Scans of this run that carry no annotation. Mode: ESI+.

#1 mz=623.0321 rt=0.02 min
-----
* [623.0327, 100]
* [540.0031, 79]
* [477.9868, 28]
* [558.0165, 25]
* [475.9897, 18]
* [393.9641, 16]
* [413.9716, 13]
* [455.9826, 11]
* [415.9670, 10]
* [541.0049, 8]
* [331.9434, 7]
* [351.9505, 6]
* [289.9311, 5]
* [457.9778, 5]
* [478.9779, 4]
-----

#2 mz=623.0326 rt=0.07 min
-----
* [623.0311, 100]
* [540.0032, 80]
* [477.9841, 28]
* [558.0137, 24]
* [393.9626, 17]
* [455.9811, 16]
* [475.9890, 16]
* [415.9648, 12]
* [413.9706, 10]
* [541.0062, 10]
* [331.9434, 8]
* [351.9500, 6]
* [289.9326, 5]
* [457.9798, 4]
* [478.9829, 4]
* [559.0137, 4]
-----

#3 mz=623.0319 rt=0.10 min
-----
* [623.0309, 100]
* [540.0036, 85]
* [477.9851, 32]
* [558.0151, 25]
* [455.9822, 17]
* [393.9620, 17]
* [475.9884, 16]
* [415.9655, 11]
* [413.9723, 9]
* [331.9446, 8]
* [541.0087, 8]
* [351.9508, 5]
* [457.9762, 4]
-----

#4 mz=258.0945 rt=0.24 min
-----
* [124.9727, 100]
* [104.0774, 76]
* [184.0520, 57]
* [86.0645, 26]
* [98.9541, 15]
* [166.0398, 13]
* [105.0808, 4]
* [258.0938, 3]
* [87.0672, 3]
* [142.9854, 3]
* [71.0392, 3]
* [185.0548, 3]
* [125.9763, 2]
-----

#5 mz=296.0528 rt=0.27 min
-----
* [104.0776, 100]
* [161.9723, 25]
* [236.9743, 23]
* [86.0645, 22]
* [296.0502, 10]
* [117.9773, 7]
* [150.0522, 7]
* [105.0809, 5]
* [162.9762, 4]
* [163.9706, 2]
-----

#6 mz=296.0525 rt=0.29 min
-----
* [104.0776, 100]
* [161.9720, 33]
* [86.0646, 28]
* [236.9751, 26]
* [296.0519, 13]
* [117.9782, 8]
* [105.0817, 5]
* [163.9705, 4]
-----

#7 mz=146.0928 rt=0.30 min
-----
* [87.0127, 100]
* [146.0932, 30]
* [84.0116, 30]
* [84.0492, 7]
* [60.0476, 5]
-----

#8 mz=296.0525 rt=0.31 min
-----
* [104.0776, 100]
* [161.9720, 30]
* [86.0645, 27]
* [236.9753, 26]
* [117.9779, 10]
* [296.0535, 10]
* [105.0803, 6]
* [71.0382, 4]
* [150.0533, 3]
* [163.9699, 3]
-----

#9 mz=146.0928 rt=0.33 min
-----
* [87.0124, 100]
* [84.0121, 81]
* [146.0931, 59]
* [88.0172, 8]
* [130.0226, 6]
* [84.0471, 5]
* [144.0772, 5]
* [102.0239, 4]
* [60.0478, 4]
* [98.0310, 3]
-----

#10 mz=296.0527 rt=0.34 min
-----
* [104.0777, 100]
* [150.0529, 43]
* [86.0646, 24]
* [236.9749, 19]
* [296.0530, 9]
* [161.9730, 6]
* [105.0805, 5]
* [230.1210, 4]
* [84.0117, 4]
* [116.0424, 4]
* [130.0242, 3]
* [258.1186, 3]
* [117.9775, 3]
* [71.0389, 3]
* [151.0558, 3]
* [120.0540, 2]
* [148.0362, 2]
-----

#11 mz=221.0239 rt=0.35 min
-----
* [104.0778, 100]
* [138.0287, 76]
* [126.0283, 31]
* [144.0393, 30]
* [84.0129, 19]
* [130.0381, 17]
* [124.0482, 16]
* [96.0136, 16]
* [158.0363, 15]
* [140.0456, 15]
* [157.0514, 15]
* [96.9980, 12]
* [98.0290, 10]
* [86.0283, 9]
* [134.0356, 8]
* [168.0428, 8]
* [139.0318, 8]
* [110.0324, 8]
-----

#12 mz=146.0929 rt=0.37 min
-----
* [84.0124, 100]
* [87.0122, 30]
* [130.0235, 10]
* [146.0927, 10]
* [85.0159, 3]
-----

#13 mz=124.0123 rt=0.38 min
-----
* [80.0168, 100]
* [78.0009, 44]
* [124.0123, 33]
* [96.0147, 24]
* [79.0073, 8]
* [81.0201, 6]
* [105.9987, 4]
* [105.0156, 4]
* [97.0156, 4]
-----

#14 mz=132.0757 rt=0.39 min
-----
* [86.0652, 100]
* [84.0124, 30]
* [119.0089, 22]
* [84.0496, 12]
* [103.0267, 10]
* [87.0674, 9]
* [69.0362, 9]
* [111.9911, 6]
* [91.9943, 5]
* [94.0061, 5]
* [70.0348, 4]
* [126.0106, 3]
-----

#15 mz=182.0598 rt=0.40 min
-----
* [91.0231, 100]
* [119.0215, 58]
* [136.0501, 55]
* [123.0172, 44]
* [95.0186, 40]
* [107.0200, 14]
* [77.0056, 7]
* [147.0193, 7]
* [118.0368, 6]
* [92.0268, 5]
* [120.0245, 4]
* [105.0153, 4]
* [137.0535, 4]
* [109.0355, 4]
* [124.0206, 3]
* [103.0250, 3]
* [117.0297, 2]
* [96.0224, 2]
-----

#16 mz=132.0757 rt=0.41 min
-----
* [86.0650, 100]
* [119.0076, 19]
* [84.0123, 12]
* [103.0241, 12]
* [69.0355, 11]
* [77.0061, 9]
* [87.0683, 8]
* [105.0159, 7]
* [91.9930, 5]
* [70.0303, 4]
* [111.9937, 4]
* [81.0380, 3]
* [73.0314, 3]
* [112.9985, 3]
* [95.0197, 3]
-----

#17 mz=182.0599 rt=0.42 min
-----
* [91.0231, 100]
* [119.0218, 60]
* [136.0498, 58]
* [95.0185, 43]
* [123.0170, 43]
* [107.0201, 16]
* [118.0373, 7]
* [77.0056, 6]
* [147.0194, 6]
* [105.0156, 5]
* [120.0247, 5]
* [124.0212, 4]
* [103.0249, 4]
* [137.0531, 4]
* [92.0268, 4]
* [109.0360, 3]
* [165.0325, 3]
* [117.0297, 2]
-----

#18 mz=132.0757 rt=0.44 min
-----
* [86.0644, 100]
* [103.0241, 29]
* [105.0159, 12]
* [84.0130, 12]
* [77.0058, 8]
* [119.0084, 7]
* [123.0513, 6]
* [95.0243, 6]
* [87.0682, 5]
* [70.0346, 4]
* [69.0295, 4]
* [102.0150, 4]
-----

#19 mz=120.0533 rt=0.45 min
-----
* [103.0248, 100]
* [91.0232, 44]
* [77.0054, 36]
* [105.0153, 30]
* [95.0195, 21]
* [104.0274, 13]
* [120.0535, 13]
* [118.0373, 10]
* [92.0261, 6]
* [102.0167, 5]
* [91.9941, 4]
* [93.0376, 3]
* [78.0082, 3]
* [96.0231, 3]
* [106.0173, 2]
-----

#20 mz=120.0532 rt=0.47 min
-----
* [103.0249, 100]
* [105.0157, 49]
* [91.0232, 49]
* [77.0052, 43]
* [95.0188, 25]
* [120.0521, 19]
* [104.0282, 19]
* [118.0378, 9]
* [102.0164, 7]
* [92.0269, 5]
* [78.0071, 4]
* [93.0385, 4]
* [96.0217, 4]
* [106.0184, 4]
* [80.0163, 3]
-----

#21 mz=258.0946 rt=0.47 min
-----
* [124.9729, 100]
* [124.0123, 83]
* [104.0777, 71]
* [184.0526, 61]
* [86.0646, 29]
* [98.9541, 15]
* [166.0401, 13]
* [258.0950, 7]
* [125.0154, 6]
* [71.0384, 4]
* [105.0811, 3]
* [185.0549, 3]
* [84.9967, 3]
* [125.9781, 2]
* [142.9862, 2]
-----

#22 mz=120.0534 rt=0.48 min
-----
* [103.0248, 100]
* [77.0058, 60]
* [91.0234, 46]
* [105.0151, 39]
* [95.0180, 25]
* [120.0530, 21]
* [104.0285, 15]
* [118.0373, 10]
* [102.0160, 8]
* [92.0276, 6]
* [78.0109, 5]
* [106.0200, 4]
* [93.0250, 4]
* [96.0213, 4]
* [80.0169, 3]
* [65.0038, 3]
-----

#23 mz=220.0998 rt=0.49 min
-----
* [134.0342, 100]
* [162.0322, 75]
* [124.0486, 56]
* [130.0382, 39]
* [97.9941, 33]
* [84.9967, 32]
* [158.0364, 31]
* [159.0433, 30]
* [160.0524, 29]
* [90.0233, 24]
* [95.0198, 21]
* [148.0504, 21]
* [142.0612, 19]
* [146.0349, 18]
* [175.0650, 17]
* [186.0340, 17]
* [202.0883, 17]
* [204.0448, 16]
-----

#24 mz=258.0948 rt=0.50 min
-----
* [124.9729, 100]
* [124.0123, 79]
* [104.0777, 57]
* [184.0525, 53]
* [86.0647, 22]
* [98.9540, 13]
* [166.0396, 12]
* [258.0945, 6]
* [125.0156, 6]
* [105.0807, 3]
* [185.0555, 3]
* [144.0396, 3]
* [142.9858, 2]
-----

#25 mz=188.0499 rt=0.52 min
-----
* [118.0374, 100]
* [143.0480, 70]
* [115.0262, 37]
* [146.0351, 35]
* [144.0550, 31]
* [142.0401, 24]
* [91.0231, 20]
* [117.0306, 16]
* [170.0374, 11]
* [116.0322, 7]
* [119.0408, 7]
* [155.0366, 6]
* [145.0582, 4]
* [188.0497, 3]
* [147.0384, 3]
* [145.0405, 2]
-----

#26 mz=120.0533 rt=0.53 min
-----
* [103.0247, 100]
* [77.0057, 46]
* [91.0228, 43]
* [105.0153, 36]
* [95.0190, 26]
* [120.0535, 19]
* [102.0169, 13]
* [104.0278, 13]
* [118.0367, 11]
* [78.0099, 5]
* [93.0374, 4]
* [117.0281, 4]
* [106.0177, 4]
* [65.0039, 4]
* [92.0276, 3]
-----

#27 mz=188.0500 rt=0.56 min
-----
* [118.0373, 100]
* [143.0479, 72]
* [115.0263, 37]
* [146.0355, 34]
* [142.0401, 27]
* [144.0553, 25]
* [91.0233, 20]
* [117.0303, 18]
* [170.0377, 11]
* [116.0323, 8]
* [119.0406, 7]
* [155.0362, 4]
* [147.0380, 3]
* [145.0594, 3]
* [127.0275, 3]
-----

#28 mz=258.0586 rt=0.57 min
-----
* [124.9727, 100]
* [124.0126, 85]
* [104.0776, 69]
* [184.0525, 61]
* [86.0648, 25]
* [98.9538, 16]
* [166.0397, 14]
* [125.0165, 6]
* [105.0811, 4]
* [185.0548, 3]
* [142.9866, 2]
-----

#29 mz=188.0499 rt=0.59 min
-----
* [118.0375, 100]
* [143.0481, 71]
* [115.0263, 36]
* [146.0353, 30]
* [142.0401, 27]
* [144.0554, 25]
* [91.0235, 19]
* [117.0303, 17]
* [170.0377, 13]
* [119.0404, 7]
* [116.0321, 6]
* [155.0362, 5]
* [145.0587, 3]
* [147.0386, 3]
-----

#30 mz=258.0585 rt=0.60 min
-----
* [124.9728, 100]
* [124.0123, 88]
* [104.0776, 73]
* [184.0522, 60]
* [86.0646, 28]
* [98.9539, 17]
* [166.0402, 17]
* [125.0151, 6]
* [185.0547, 3]
* [71.0404, 3]
* [105.0819, 3]
* [142.9857, 3]
* [125.9771, 2]
* [84.0126, 2]
* [84.0481, 2]
* [129.0764, 2]
-----

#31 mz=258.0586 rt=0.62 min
-----
* [124.9729, 100]
* [124.0123, 95]
* [104.0776, 67]
* [184.0523, 57]
* [86.0649, 29]
* [166.0405, 16]
* [98.9541, 13]
* [125.0150, 6]
* [84.0128, 4]
* [105.0810, 3]
* [84.9975, 3]
* [84.0503, 3]
* [125.9779, 3]
* [71.0399, 2]
* [185.0560, 2]
-----

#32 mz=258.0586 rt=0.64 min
-----
* [124.9730, 100]
* [124.0125, 84]
* [104.0779, 67]
* [184.0527, 51]
* [86.0641, 26]
* [98.9544, 13]
* [166.0399, 12]
* [125.0157, 4]
* [84.0476, 4]
* [87.0676, 3]
* [84.0121, 3]
* [125.9772, 3]
* [185.0553, 2]
* [142.9859, 2]
* [105.0821, 2]
* [71.0389, 2]
-----

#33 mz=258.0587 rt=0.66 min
-----
* [124.9730, 100]
* [124.0124, 90]
* [104.0779, 66]
* [184.0524, 57]
* [86.0648, 28]
* [98.9540, 19]
* [166.0399, 11]
* [125.0160, 8]
* [84.0130, 4]
* [84.9966, 3]
* [84.0486, 3]
* [185.0556, 3]
* [105.0808, 3]
* [125.9762, 3]
* [129.0755, 3]
* [71.0378, 2]
-----

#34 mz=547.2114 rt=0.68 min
-----
* [188.0500, 100]
* [205.0780, 20]
* [146.0352, 12]
* [189.0537, 12]
* [365.0961, 8]
* [206.0816, 3]
* [144.0559, 3]
* [159.0680, 3]
-----

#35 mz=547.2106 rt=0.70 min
-----
* [188.0501, 100]
* [205.0781, 22]
* [189.0534, 12]
* [146.0356, 12]
* [365.0960, 7]
* [159.0682, 4]
* [206.0817, 3]
* [144.0557, 3]
-----

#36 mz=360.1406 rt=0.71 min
-----
* [188.0503, 100]
* [189.0532, 62]
* [146.0358, 51]
* [145.0253, 36]
* [84.9961, 35]
* [127.0119, 29]
* [147.0386, 22]
* [205.0774, 18]
* [96.9978, 15]
* [144.0555, 10]
* [163.0373, 10]
* [206.0805, 9]
* [108.9999, 8]
* [205.0483, 8]
* [159.0700, 7]
* [206.0520, 7]
* [132.0544, 6]
* [115.0105, 6]
-----

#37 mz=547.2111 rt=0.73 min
-----
* [188.0501, 100]
* [205.0779, 23]
* [189.0536, 13]
* [146.0356, 13]
* [365.0972, 8]
* [159.0688, 4]
* [206.0815, 3]
* [144.0555, 2]
-----

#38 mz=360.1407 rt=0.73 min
-----
* [188.0499, 100]
* [189.0533, 62]
* [146.0354, 47]
* [84.9962, 40]
* [145.0248, 30]
* [147.0386, 24]
* [127.0122, 24]
* [205.0784, 16]
* [96.9976, 12]
* [144.0559, 11]
* [205.0479, 9]
* [159.0691, 8]
* [206.0805, 7]
* [108.9992, 6]
* [170.0397, 6]
* [132.0542, 6]
* [163.0356, 6]
* [118.0372, 6]
-----

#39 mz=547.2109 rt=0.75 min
-----
* [188.0501, 100]
* [205.0779, 21]
* [146.0355, 14]
* [189.0529, 13]
* [365.0957, 8]
* [159.0684, 3]
* [206.0809, 3]
* [144.0552, 2]
-----

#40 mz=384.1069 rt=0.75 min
-----
* [252.0568, 100]
* [188.0482, 35]
* [162.0546, 21]
* [234.0448, 15]
* [192.0311, 15]
* [136.0367, 12]
* [253.0593, 11]
* [206.0477, 11]
* [146.0352, 10]
* [205.0772, 5]
* [189.0527, 5]
* [205.0489, 4]
* [384.1075, 3]
* [148.0378, 2]
-----

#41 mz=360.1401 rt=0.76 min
-----
* [188.0500, 100]
* [189.0536, 55]
* [146.0358, 47]
* [145.0243, 28]
* [84.9962, 24]
* [127.0126, 19]
* [147.0395, 18]
* [205.0785, 12]
* [205.0494, 11]
* [96.9983, 11]
* [144.0552, 8]
* [206.0813, 7]
* [118.0371, 7]
* [206.0532, 6]
* [163.0368, 6]
* [132.0547, 5]
* [159.0679, 5]
* [170.0387, 5]
-----

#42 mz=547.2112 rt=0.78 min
-----
* [188.0499, 100]
* [205.0777, 21]
* [189.0535, 15]
* [146.0357, 13]
* [365.0963, 8]
* [159.0682, 3]
* [206.0813, 3]
* [144.0552, 3]
-----

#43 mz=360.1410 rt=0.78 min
-----
* [188.0503, 100]
* [189.0530, 52]
* [146.0352, 44]
* [145.0246, 23]
* [84.9970, 23]
* [147.0389, 18]
* [127.0116, 16]
* [205.0789, 14]
* [96.9983, 12]
* [144.0551, 8]
* [159.0694, 8]
* [206.0807, 8]
* [205.0488, 8]
* [163.0366, 7]
* [108.9999, 7]
* [206.0550, 6]
* [190.0559, 5]
* [175.0342, 4]
-----

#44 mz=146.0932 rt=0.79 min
-----
* [91.0234, 100]
* [117.0300, 96]
* [118.0377, 66]
* [84.0127, 43]
* [144.0555, 41]
* [143.0471, 36]
* [115.0253, 28]
* [87.0114, 13]
* [116.0292, 11]
* [90.0149, 6]
* [112.9992, 6]
* [92.0258, 5]
* [89.0071, 5]
* [128.0303, 4]
* [119.0388, 4]
* [130.0261, 4]
* [142.0411, 4]
* [103.0235, 4]
-----

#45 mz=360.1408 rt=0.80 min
-----
* [188.0500, 100]
* [189.0531, 57]
* [146.0352, 44]
* [84.9965, 21]
* [147.0381, 18]
* [127.0122, 16]
* [145.0252, 16]
* [205.0776, 15]
* [144.0551, 9]
* [205.0492, 9]
* [206.0798, 9]
* [96.9982, 9]
* [108.9986, 8]
* [159.0686, 7]
* [175.0363, 6]
* [145.0596, 6]
* [118.0380, 5]
* [170.0376, 5]
-----

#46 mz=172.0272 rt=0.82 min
-----
* [115.0260, 100]
* [170.0378, 56]
* [98.9453, 44]
* [142.0394, 39]
* [99.0146, 14]
* [116.0270, 13]
* [112.9621, 10]
* [91.9811, 10]
* [116.9576, 9]
* [113.9979, 9]
* [104.9897, 8]
* [130.9754, 7]
* [69.0001, 7]
* [123.0076, 6]
* [84.9963, 6]
* [143.0427, 6]
* [141.0279, 6]
* [142.9774, 5]
-----

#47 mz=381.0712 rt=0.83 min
-----
* [188.0495, 100]
* [146.0362, 34]
* [252.0569, 18]
* [205.0779, 16]
* [189.0542, 8]
* [144.0563, 8]
* [159.0694, 6]
* [175.0362, 6]
* [162.0544, 5]
* [147.0392, 5]
* [121.0019, 4]
* [205.0488, 4]
* [190.0773, 3]
* [234.0449, 3]
* [136.0353, 3]
* [192.0312, 3]
* [118.0382, 3]
* [206.0515, 2]
-----

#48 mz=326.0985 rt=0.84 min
-----
* [180.0668, 100]
* [175.0359, 52]
* [172.0269, 11]
* [181.0691, 7]
* [176.0408, 4]
* [135.0045, 3]
* [110.0065, 2]
* [84.9967, 2]
* [141.0053, 2]
* [163.0204, 2]
-----

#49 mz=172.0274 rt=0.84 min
-----
* [115.0258, 100]
* [170.0389, 84]
* [98.9449, 44]
* [142.0400, 23]
* [116.0296, 18]
* [113.9970, 18]
* [112.9619, 14]
* [68.9991, 13]
* [91.9812, 11]
* [148.9874, 9]
* [99.0146, 8]
* [104.9901, 8]
* [123.0023, 8]
* [143.0420, 8]
* [103.9813, 7]
* [130.9744, 7]
* [124.9611, 6]
* [117.0255, 5]
-----

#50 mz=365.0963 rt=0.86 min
-----
* [188.0502, 100]
* [146.0357, 39]
* [205.0778, 13]
* [365.0966, 13]
* [144.0555, 12]
* [189.0532, 10]
* [159.0687, 5]
* [132.0548, 5]
* [147.0394, 4]
* [118.0378, 4]
* [170.0375, 4]
* [130.0397, 4]
* [156.0566, 3]
* [203.0340, 3]
* [332.1024, 3]
* [229.0826, 3]
* [183.0731, 3]
* [205.0478, 2]
-----

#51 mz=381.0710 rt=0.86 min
-----
* [188.0502, 100]
* [146.0352, 38]
* [205.0777, 17]
* [189.0534, 13]
* [159.0693, 6]
* [175.0361, 5]
* [144.0568, 5]
* [147.0386, 3]
* [252.0571, 3]
* [170.0389, 3]
* [205.0488, 3]
* [118.0375, 2]
* [227.0602, 2]
* [121.0016, 2]
-----

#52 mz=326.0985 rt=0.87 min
-----
* [180.0668, 100]
* [175.0357, 59]
* [172.0269, 15]
* [181.0688, 6]
* [176.0397, 4]
* [135.0043, 3]
* [141.0056, 3]
* [110.0070, 3]
* [84.9960, 3]
* [163.0197, 2]
-----

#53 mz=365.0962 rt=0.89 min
-----
* [188.0500, 100]
* [146.0355, 41]
* [205.0773, 12]
* [365.0971, 11]
* [189.0535, 11]
* [144.0560, 11]
* [159.0685, 6]
* [203.0322, 5]
* [118.0374, 4]
* [170.0385, 4]
* [229.0802, 4]
* [156.0584, 3]
* [130.0385, 3]
* [332.1016, 3]
* [147.0379, 3]
* [132.0550, 3]
* [205.0491, 3]
-----

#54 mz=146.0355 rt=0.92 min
-----
* [146.0350, 100]
* [91.0234, 96]
* [117.0300, 92]
* [118.0372, 77]
* [143.0484, 46]
* [144.0550, 37]
* [115.0265, 32]
* [84.0123, 21]
* [119.0414, 11]
* [92.0266, 10]
* [142.0399, 9]
* [116.0270, 9]
* [128.0258, 9]
* [77.0042, 9]
* [104.0202, 8]
* [127.0268, 6]
* [90.0151, 5]
* [89.0066, 5]
-----

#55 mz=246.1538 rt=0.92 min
-----
* [84.9964, 100]
* [226.1256, 14]
* [172.0270, 13]
* [152.0826, 10]
* [113.9975, 9]
* [187.0766, 9]
* [180.0802, 8]
* [141.0057, 8]
* [198.0924, 8]
* [123.0043, 6]
* [246.1550, 6]
* [144.0770, 6]
* [98.9452, 6]
* [104.9916, 5]
* [199.0678, 4]
* [191.0018, 4]
* [209.0153, 4]
* [226.0905, 4]
-----

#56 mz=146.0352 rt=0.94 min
-----
* [91.0233, 100]
* [146.0353, 77]
* [117.0296, 72]
* [118.0374, 69]
* [143.0477, 34]
* [144.0548, 33]
* [84.0125, 22]
* [115.0263, 17]
* [116.0293, 12]
* [128.0225, 10]
* [92.0270, 8]
* [105.0158, 7]
* [90.0140, 7]
* [95.0188, 5]
* [89.0068, 5]
* [104.0214, 5]
* [119.0406, 5]
* [77.0063, 5]
-----

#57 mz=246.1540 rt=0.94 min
-----
* [84.9964, 100]
* [152.0822, 16]
* [226.1267, 14]
* [187.0752, 13]
* [172.0273, 12]
* [198.0921, 12]
* [246.1537, 11]
* [144.0774, 9]
* [180.0805, 7]
* [113.9964, 6]
* [244.1018, 6]
* [98.9456, 6]
* [199.0473, 5]
* [199.0646, 4]
* [85.9991, 4]
* [112.9632, 4]
* [125.0215, 4]
* [131.9979, 4]
-----

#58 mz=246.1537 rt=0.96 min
-----
* [84.9965, 100]
* [226.1259, 14]
* [98.9444, 11]
* [172.0275, 11]
* [152.0830, 11]
* [198.0927, 10]
* [144.0764, 9]
* [244.1015, 7]
* [199.0648, 7]
* [141.0053, 7]
* [187.0766, 7]
* [113.9984, 6]
* [246.1538, 6]
* [180.0798, 5]
* [86.0007, 5]
* [135.0553, 5]
* [182.0986, 4]
* [91.9819, 4]
-----

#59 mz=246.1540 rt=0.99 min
-----
* [84.9964, 100]
* [152.0833, 19]
* [226.1272, 19]
* [198.0927, 11]
* [172.0266, 10]
* [187.0745, 9]
* [144.0767, 9]
* [180.0791, 9]
* [246.1530, 9]
* [113.9970, 8]
* [244.1022, 6]
* [85.9997, 5]
* [125.0207, 4]
* [199.0475, 4]
* [199.0975, 4]
* [217.0551, 4]
* [181.0325, 4]
* [98.9453, 3]
-----

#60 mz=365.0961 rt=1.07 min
-----
* [188.0499, 100]
* [146.0358, 36]
* [205.0778, 15]
* [365.0953, 12]
* [189.0529, 8]
* [144.0563, 8]
* [159.0680, 6]
* [203.0338, 5]
* [118.0372, 4]
* [170.0374, 3]
* [147.0380, 3]
* [183.0774, 2]
* [132.0537, 2]
* [205.0507, 2]
-----

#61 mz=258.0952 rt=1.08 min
-----
* [124.9734, 100]
* [104.0773, 85]
* [124.0126, 83]
* [184.0520, 57]
* [166.1005, 25]
* [212.1088, 24]
* [86.0652, 21]
* [98.9533, 17]
* [166.0397, 14]
* [194.0967, 12]
* [84.0121, 12]
* [125.0153, 9]
* [130.0228, 7]
* [178.0645, 6]
* [125.9751, 5]
* [210.0958, 5]
* [171.0643, 4]
* [138.1001, 4]
-----

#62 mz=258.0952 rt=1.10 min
-----
* [124.9731, 100]
* [124.0132, 89]
* [184.0518, 71]
* [104.0772, 58]
* [86.0648, 42]
* [166.0985, 37]
* [212.1094, 26]
* [84.0125, 17]
* [194.0993, 15]
* [166.0406, 14]
* [98.9518, 12]
* [258.0929, 11]
* [81.0367, 11]
* [138.0262, 8]
* [125.0198, 8]
* [178.0641, 7]
* [240.1069, 6]
* [148.0351, 6]
-----

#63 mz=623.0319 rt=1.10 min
-----
* [623.0314, 100]
* [540.0026, 87]
* [477.9848, 34]
* [558.0137, 26]
* [475.9890, 17]
* [393.9626, 16]
* [455.9828, 15]
* [413.9706, 12]
* [415.9658, 11]
* [541.0088, 10]
* [331.9421, 8]
* [289.9307, 5]
* [457.9807, 5]
* [291.9256, 4]
-----

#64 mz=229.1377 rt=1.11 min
-----
* [116.0424, 100]
* [86.0648, 44]
* [70.0318, 30]
* [98.9448, 19]
* [150.0329, 18]
* [178.0274, 16]
* [113.9996, 14]
* [84.0123, 10]
* [117.0452, 9]
* [127.0059, 8]
* [122.0323, 8]
* [138.0638, 8]
* [136.0498, 7]
* [116.9590, 7]
* [166.0610, 6]
* [107.0171, 6]
* [79.0209, 6]
* [88.0089, 5]
-----

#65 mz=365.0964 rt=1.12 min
-----
* [188.0499, 100]
* [365.0962, 82]
* [146.0352, 45]
* [203.0333, 33]
* [105.0042, 19]
* [205.0488, 15]
* [144.0568, 14]
* [205.0797, 13]
* [189.0509, 13]
* [175.0368, 9]
* [213.0546, 9]
* [159.0673, 8]
* [147.0407, 8]
* [120.0544, 8]
* [183.0777, 7]
* [118.0371, 6]
* [200.0344, 5]
* [136.0340, 5]
-----

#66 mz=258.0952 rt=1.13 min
-----
* [124.9732, 100]
* [124.0122, 84]
* [104.0774, 82]
* [184.0519, 62]
* [166.1000, 52]
* [86.0649, 32]
* [212.1094, 26]
* [125.0171, 14]
* [194.0969, 13]
* [98.9496, 12]
* [130.0229, 12]
* [256.1034, 11]
* [84.0117, 10]
* [240.1050, 9]
* [108.9981, 8]
* [138.0285, 7]
* [258.0972, 7]
* [142.0260, 6]
-----

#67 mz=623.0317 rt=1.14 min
-----
* [623.0325, 100]
* [540.0046, 89]
* [477.9847, 35]
* [558.0143, 28]
* [393.9635, 15]
* [475.9896, 15]
* [455.9807, 13]
* [415.9665, 12]
* [413.9676, 9]
* [541.0062, 8]
* [331.9437, 7]
* [351.9526, 6]
* [457.9787, 5]
* [269.9221, 5]
* [289.9294, 5]
* [333.9370, 4]
-----

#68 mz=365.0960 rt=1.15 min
-----
* [365.0956, 100]
* [188.0490, 48]
* [203.0322, 38]
* [205.0477, 21]
* [105.0038, 13]
* [146.0361, 13]
* [156.0572, 6]
* [183.0767, 6]
* [187.0346, 5]
* [175.0363, 5]
* [182.0220, 4]
* [181.0240, 4]
* [200.0350, 4]
* [118.0372, 4]
* [130.0413, 4]
* [144.0536, 4]
* [194.0643, 4]
* [320.1376, 4]
-----

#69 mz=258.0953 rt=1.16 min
-----
* [124.9735, 100]
* [124.0124, 80]
* [184.0530, 59]
* [104.0770, 53]
* [86.0652, 47]
* [166.1000, 40]
* [212.1092, 30]
* [84.0121, 24]
* [194.0956, 20]
* [125.0175, 14]
* [98.9518, 12]
* [166.0406, 12]
* [130.0231, 11]
* [178.0634, 8]
* [138.1032, 8]
* [142.0238, 7]
* [81.0371, 7]
* [81.0029, 7]
-----

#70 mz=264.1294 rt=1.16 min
-----
* [150.0521, 100]
* [136.0353, 42]
* [187.0344, 33]
* [130.0231, 26]
* [104.0409, 25]
* [86.0278, 22]
* [84.0106, 20]
* [98.9449, 15]
* [141.0064, 14]
* [209.0133, 14]
* [117.0263, 14]
* [178.0298, 12]
* [191.0022, 11]
* [119.9986, 11]
* [71.0169, 11]
* [125.0688, 10]
* [99.0144, 10]
* [113.9966, 9]
-----

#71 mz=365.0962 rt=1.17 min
-----
* [365.0955, 100]
* [203.0330, 38]
* [205.0484, 29]
* [105.0039, 25]
* [188.0495, 19]
* [146.0347, 10]
* [175.0359, 9]
* [200.0378, 6]
* [209.0132, 5]
* [213.0883, 5]
* [206.0621, 5]
* [187.0357, 5]
* [182.0612, 4]
* [182.0219, 4]
* [213.0611, 4]
* [191.0024, 4]
* [77.0081, 4]
* [130.0210, 4]
-----

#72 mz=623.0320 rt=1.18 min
-----
* [623.0312, 100]
* [540.0029, 88]
* [477.9845, 29]
* [558.0157, 27]
* [393.9627, 18]
* [455.9834, 16]
* [475.9883, 14]
* [415.9647, 12]
* [413.9702, 10]
* [541.0037, 9]
* [331.9440, 8]
* [351.9528, 7]
* [457.9764, 5]
-----

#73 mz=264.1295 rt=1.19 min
-----
* [150.0518, 100]
* [136.0369, 46]
* [98.9454, 41]
* [71.0158, 32]
* [191.0014, 27]
* [104.0412, 24]
* [84.0120, 22]
* [130.0232, 20]
* [187.0337, 20]
* [125.0695, 19]
* [113.9983, 19]
* [209.0132, 16]
* [141.0057, 16]
* [123.0023, 13]
* [86.0282, 13]
* [156.0133, 13]
* [183.0771, 12]
* [119.9975, 12]
-----

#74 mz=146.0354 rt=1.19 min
-----
* [146.0354, 100]
* [91.0235, 12]
* [118.0366, 11]
* [128.0232, 10]
* [84.0125, 9]
* [117.0298, 8]
* [77.0053, 7]
* [105.0174, 6]
* [104.0189, 4]
* [87.0135, 3]
* [144.0246, 2]
* [113.0016, 2]
* [90.0166, 2]
* [78.0074, 1]
* [95.0178, 1]
* [129.0407, 1]
* [92.0188, 1]
-----

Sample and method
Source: Chroogomphus tometosus
Acquired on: impact HD
Study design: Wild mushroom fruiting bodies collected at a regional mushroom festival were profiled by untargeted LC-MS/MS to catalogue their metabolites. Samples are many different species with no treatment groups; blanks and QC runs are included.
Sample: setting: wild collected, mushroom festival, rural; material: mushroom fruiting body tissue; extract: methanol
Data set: Mount Pisgah Mushrooms 2019 Samples
Accession: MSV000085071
